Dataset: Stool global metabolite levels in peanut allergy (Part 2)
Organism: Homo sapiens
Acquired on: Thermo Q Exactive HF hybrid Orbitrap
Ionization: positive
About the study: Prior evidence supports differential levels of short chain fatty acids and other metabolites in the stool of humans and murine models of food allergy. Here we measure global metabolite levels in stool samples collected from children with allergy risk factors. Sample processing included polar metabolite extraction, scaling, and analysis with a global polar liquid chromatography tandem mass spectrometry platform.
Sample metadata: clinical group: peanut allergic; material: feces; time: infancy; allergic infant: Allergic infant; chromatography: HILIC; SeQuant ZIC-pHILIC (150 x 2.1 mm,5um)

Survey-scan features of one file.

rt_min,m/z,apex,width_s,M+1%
7.06,107.050,8.2e5,13,-
7.06,457.180,6.6e5,20,27
7.06,129.105,6.5e5,14,-
7.06,178.053,6.0e5,19,-
7.06,175.111,5.2e5,16,-
7.06,165.579,5.2e5,15,-
7.06,190.087,4.7e5,13,-
7.06,207.114,4.6e5,14,-
7.06,166.597,4.4e5,16,-
7.06,187.108,3.9e5,36,-
7.06,204.086,3.8e5,26,-
7.06,256.083,3.3e5,26,-
7.06,371.179,3.3e5,30,-
7.06,329.086,2.9e5,22,23
7.06,314.083,2.9e5,14,-
7.06,256.140,2.5e5,26,-
7.06,200.104,2.4e5,16,-
7.06,152.128,2.3e5,6,-
7.06,210.051,2.1e5,16,-
7.06,313.088,1.6e5,10,-
7.06,198.076,1.5e5,9,-
7.06,372.185,1.4e5,13,-
7.06,117.055,1.4e5,8,-
7.08,190.087,5.0e5,15,-
7.08,250.130,3.6e5,28,-
7.08,224.092,3.1e5,28,-
7.08,318.183,2.8e5,25,-
7.08,324.127,2.7e5,17,-
7.08,261.096,2.7e5,43,-
7.08,166.595,2.7e5,22,-
7.08,91.055,2.6e5,8,-
7.08,248.113,2.5e5,10,-
7.08,91.055,2.2e5,11,-
7.08,332.167,1.5e5,11,-
7.08,247.130,1.4e5,11,-
7.08,184.097,1.3e5,16,-
7.08,222.088,1.3e5,14,-
7.11,302.126,5.7e5,16,10
7.11,120.058,4.8e5,14,-
7.11,120.104,3.2e5,19,-
